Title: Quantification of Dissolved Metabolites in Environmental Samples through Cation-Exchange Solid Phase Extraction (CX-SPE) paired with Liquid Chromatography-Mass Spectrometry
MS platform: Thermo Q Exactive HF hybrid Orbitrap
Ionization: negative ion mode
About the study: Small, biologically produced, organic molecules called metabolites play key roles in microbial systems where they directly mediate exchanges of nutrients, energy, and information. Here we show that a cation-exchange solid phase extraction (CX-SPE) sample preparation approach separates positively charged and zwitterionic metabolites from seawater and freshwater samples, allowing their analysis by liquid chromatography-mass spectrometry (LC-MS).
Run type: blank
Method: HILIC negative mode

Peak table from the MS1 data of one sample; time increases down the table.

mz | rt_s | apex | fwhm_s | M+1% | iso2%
199.961 | 537 | 4.8e4 | 8 | - | -
94.997 | 537 | 4.6e4 | 32 | - | -
108.995 | 537 | 4.2e4 | 38 | - | -
122.035 | 538 | 1.4e5 | 6 | - | -
149.045 | 542 | 1.7e5 | 12 | - | -
166.957 | 542 | 8.4e4 | 30 | - | -
269.046 | 542 | 6.1e4 | 10 | - | -
150.067 | 543 | 3.0e5 | 16 | - | -
133.051 | 543 | 2.9e5 | 22 | - | -
186.078 | 543 | 2.6e5 | 22 | - | -
127.076 | 543 | 1.3e5 | 14 | - | -
135.067 | 543 | 1.1e5 | 5 | - | -
225.089 | 543 | 1.0e5 | 5 | - | -
183.067 | 543 | 1.0e5 | 8 | - | -
216.089 | 543 | 8.3e4 | 8 | - | -
191.094 | 543 | 7.8e4 | 8 | - | -
102.019 | 543 | 6.7e4 | 10 | - | -
230.105 | 543 | 5.3e4 | 19 | - | -
151.051 | 543 | 5.0e4 | 27 | - | -
115.029 | 543 | 4.4e4 | 7 | - | -
189.041 | 543 | 4.2e4 | 20 | - | -
139.006 | 544 | 3.3e5 | 116 | - | -
167.053 | 544 | 1.4e5 | 13 | - | -
123.970 | 544 | 1.1e5 | 9 | - | -
113.060 | 544 | 7.0e4 | 29 | - | -
200.058 | 544 | 4.5e4 | 21 | - | -
173.957 | 545 | 3.4e5 | 49 | 17 | -
174.954 | 545 | 2.3e5 | 48 | - | -
339.201 | 545 | 5.0e4 | 131 | - | -
215.010 | 545 | 4.5e4 | 27 | - | -
212.018 | 545 | 7.0e4 | 21 | - | -
473.284 | 545 | 4.4e4 | 62 | - | -
178.062 | 545 | 4.1e4 | 19 | - | -
132.029 | 546 | 1.5e5 | 9 | - | -
230.013 | 546 | 5.7e4 | 11 | - | -
377.984 | 546 | 4.5e4 | 9 | - | -
136.936 | 546 | 4.5e4 | 93 | - | -
82.029 | 547 | 3.6e5 | 16 | - | -
66.009 | 547 | 2.8e5 | 4 | - | -
107.024 | 547 | 2.3e5 | 17 | - | -
175.062 | 547 | 2.0e5 | 22 | - | -
65.997 | 547 | 2.0e5 | 16 | - | -
176.997 | 547 | 1.8e5 | 8 | - | -
108.019 | 547 | 1.7e5 | 4 | - | -
134.072 | 547 | 1.1e5 | 18 | - | -
160.062 | 547 | 8.2e4 | 16 | - | -
228.089 | 547 | 6.4e4 | 13 | - | -
151.062 | 547 | 6.3e4 | 4 | - | -
76.003 | 547 | 6.0e4 | 21 | - | -
122.071 | 547 | 5.1e4 | 27 | - | -
79.029 | 547 | 5.0e4 | 9 | - | -
94.040 | 547 | 5.0e4 | 19 | - | -
123.067 | 547 | 4.7e4 | 19 | - | -
95.060 | 547 | 4.5e4 | 14 | - | -
193.073 | 547 | 4.4e4 | 19 | - | -
159.030 | 547 | 4.2e4 | 22 | - | -
194.940 | 549 | 8.1e4 | 20 | - | -
198.078 | 551 | 1.8e5 | 21 | - | -
142.040 | 551 | 5.2e4 | 27 | - | -
158.054 | 551 | 5.0e4 | 11 | - | -
167.053 | 554 | 1.1e5 | 4 | - | -
268.902 | 554 | 1.0e5 | 16 | - | -
188.101 | 554 | 6.7e4 | 18 | - | -
157.086 | 554 | 5.0e4 | 26 | - | -
93.044 | 555 | 1.6e5 | 15 | - | -
135.029 | 555 | 9.1e4 | 12 | - | -
270.899 | 555 | 5.9e4 | 14 | - | -
139.014 | 555 | 4.5e4 | 14 | - | -
157.025 | 556 | 7.2e4 | 8 | - | -
61.017 | 556 | 7.1e4 | 23 | - | -
173.828 | 557 | 5.6e4 | 12 | - | -
74.961 | 558 | 1.8e5 | 12 | - | -
136.862 | 558 | 7.8e4 | 17 | - | -
304.016 | 558 | 7.4e4 | 9 | - | -
293.013 | 558 | 4.2e4 | 15 | - | -
134.894 | 559 | 3.5e5 | 10 | - | -
209.934 | 559 | 3.3e5 | 10 | - | -
224.013 | 559 | 2.6e5 | 16 | - | -
171.831 | 559 | 2.5e5 | 11 | - | -
134.864 | 559 | 2.4e5 | 14 | - | -
211.931 | 559 | 1.3e5 | 11 | - | -
76.958 | 559 | 1.1e5 | 8 | - | -
177.981 | 559 | 1.1e5 | 8 | - | -
136.891 | 559 | 1.1e5 | 10 | - | -
167.053 | 559 | 8.9e4 | 5 | - | -
336.899 | 559 | 8.0e4 | 7 | - | -
212.929 | 559 | 7.8e4 | 10 | - | -
417.181 | 559 | 6.0e4 | 7 | - | -
130.956 | 559 | 5.8e4 | 9 | - | -
135.894 | 559 | 5.3e4 | 8 | - | -
329.125 | 559 | 5.2e4 | 11 | - | -
223.029 | 559 | 5.1e4 | 6 | - | -
61.027 | 559 | 5.0e4 | 11 | - | -
94.924 | 560 | 3.5e5 | 8 | - | -
140.071 | 560 | 2.7e5 | 24 | - | -
257.940 | 560 | 1.8e5 | 15 | - | -
312.909 | 560 | 6.9e4 | 7 | - | -
215.056 | 560 | 6.2e4 | 22 | - | -
259.937 | 560 | 5.9e4 | 22 | - | -
70.945 | 560 | 5.5e4 | 5 | - | -
72.942 | 560 | 4.9e4 | 4 | - | -
128.998 | 560 | 4.3e4 | 5 | - | -
61.997 | 560 | 2.6e5 | 4 | - | -
108.019 | 560 | 1.4e5 | 5 | - | -
226.010 | 560 | 8.9e4 | 17 | - | -
149.060 | 560 | 6.6e4 | 37 | - | -
237.090 | 560 | 5.7e4 | 41 | - | -
94.004 | 560 | 5.5e4 | 19 | - | -
97.977 | 560 | 4.6e4 | 8 | - | -
167.836 | 561 | 3.4e5 | 12 | - | -
197.020 | 561 | 1.7e5 | 11 | - | -
132.029 | 561 | 1.0e5 | 12 | - | -
289.909 | 561 | 5.5e4 | 13 | - | -
286.037 | 561 | 4.2e4 | 11 | - | -
287.912 | 562 | 1.5e5 | 15 | - | -
364.890 | 562 | 1.0e5 | 16 | - | -
366.887 | 562 | 6.0e4 | 16 | - | -
110.975 | 564 | 1.4e5 | 9 | - | -
94.997 | 564 | 4.9e4 | 48 | - | -
193.050 | 566 | 7.4e4 | 15 | - | -
271.062 | 566 | 7.3e4 | 11 | - | -
167.053 | 567 | 1.4e5 | 21 | - | -
61.002 | 568 | 2.6e5 | 8 | - | -
143.034 | 571 | 1.9e5 | 21 | - | -
141.001 | 571 | 1.6e5 | 44 | - | -
166.022 | 571 | 7.0e4 | 21 | - | -
93.018 | 571 | 4.2e4 | 9 | - | -
210.059 | 572 | 2.1e5 | 6 | 21 | -
157.012 | 572 | 5.7e4 | 192 | - | -
180.038 | 573 | 5.9e4 | 12 | - | -
187.062 | 574 | 3.6e5 | 5 | - | -
93.008 | 574 | 3.6e5 | 5 | - | -
225.089 | 574 | 3.5e5 | 4 | - | -
119.024 | 574 | 3.4e5 | 4 | - | -
184.062 | 574 | 3.4e5 | 4 | - | -
97.040 | 574 | 3.4e5 | 9 | - | -
216.089 | 574 | 3.4e5 | 4 | - | -
156.996 | 574 | 3.2e5 | 4 | - | -
161.046 | 574 | 3.1e5 | 4 | - | -
72.992 | 574 | 3.0e5 | 4 | - | -
201.078 | 574 | 2.9e5 | 7 | - | -
152.046 | 574 | 2.9e5 | 5 | - | -
134.072 | 574 | 2.9e5 | 4 | - | -
185.083 | 574 | 2.8e5 | 6 | - | -
108.056 | 574 | 2.8e5 | 6 | - | -
173.046 | 574 | 2.8e5 | 6 | - | -
111.019 | 574 | 2.8e5 | 7 | - | -
84.019 | 574 | 2.6e5 | 4 | - | -
158.046 | 574 | 2.6e5 | 4 | - | -
133.040 | 574 | 2.6e5 | 7 | - | -
137.035 | 574 | 2.6e5 | 10 | - | -
114.019 | 574 | 2.5e5 | 11 | - | -
174.078 | 574 | 2.5e5 | 7 | - | -
191.094 | 574 | 2.5e5 | 4 | - | -
94.040 | 574 | 2.5e5 | 5 | - | -
137.986 | 574 | 2.4e5 | 7 | - | -
160.051 | 574 | 2.4e5 | 9 | - | -
158.072 | 574 | 2.4e5 | 5 | - | -
96.056 | 574 | 2.3e5 | 9 | - | -
190.073 | 574 | 2.3e5 | 7 | - | -
164.046 | 574 | 2.3e5 | 5 | - | -
151.062 | 574 | 2.2e5 | 6 | - | -
146.035 | 574 | 2.2e5 | 7 | - | -
174.067 | 574 | 2.2e5 | 4 | - | -
94.004 | 574 | 2.1e5 | 6 | - | -
125.035 | 574 | 2.1e5 | 10 | - | -
139.051 | 574 | 2.1e5 | 8 | - | -
228.089 | 574 | 2.0e5 | 5 | - | -
203.093 | 574 | 2.0e5 | 7 | - | -
193.073 | 574 | 2.0e5 | 7 | - | -
161.083 | 574 | 2.0e5 | 6 | - | -
183.067 | 574 | 1.9e5 | 7 | - | -
176.082 | 574 | 1.9e5 | 6 | - | -
165.078 | 574 | 1.9e5 | 6 | - | -
127.050 | 574 | 1.9e5 | 9 | - | -
111.055 | 574 | 1.9e5 | 20 | - | -
239.105 | 574 | 1.8e5 | 5 | - | -
210.079 | 574 | 1.8e5 | 9 | - | -
99.019 | 574 | 1.8e5 | 31 | - | -
96.008 | 574 | 1.8e5 | 13 | - | -
113.035 | 574 | 1.8e5 | 9 | - | -
104.024 | 574 | 1.8e5 | 5 | - | -
205.073 | 574 | 1.8e5 | 8 | - | -
346.872 | 574 | 1.8e5 | 7 | - | -
243.100 | 574 | 1.8e5 | 6 | - | -
188.057 | 574 | 1.8e5 | 5 | - | -
156.056 | 574 | 1.7e5 | 7 | - | -
116.024 | 574 | 1.7e5 | 7 | - | -
110.071 | 574 | 1.7e5 | 8 | - | -
211.074 | 574 | 1.7e5 | 4 | - | -
217.073 | 574 | 1.7e5 | 5 | - | -
154.061 | 574 | 1.7e5 | 4 | - | -
223.074 | 574 | 1.7e5 | 6 | - | -
199.073 | 574 | 1.7e5 | 5 | - | -
88.987 | 574 | 1.7e5 | 5 | - | -
180.077 | 574 | 1.7e5 | 3 | - | -
164.082 | 574 | 1.6e5 | 4 | - | -
110.024 | 574 | 1.6e5 | 9 | - | -
162.078 | 574 | 1.6e5 | 9 | - | -
191.057 | 574 | 1.6e5 | 4 | - | -
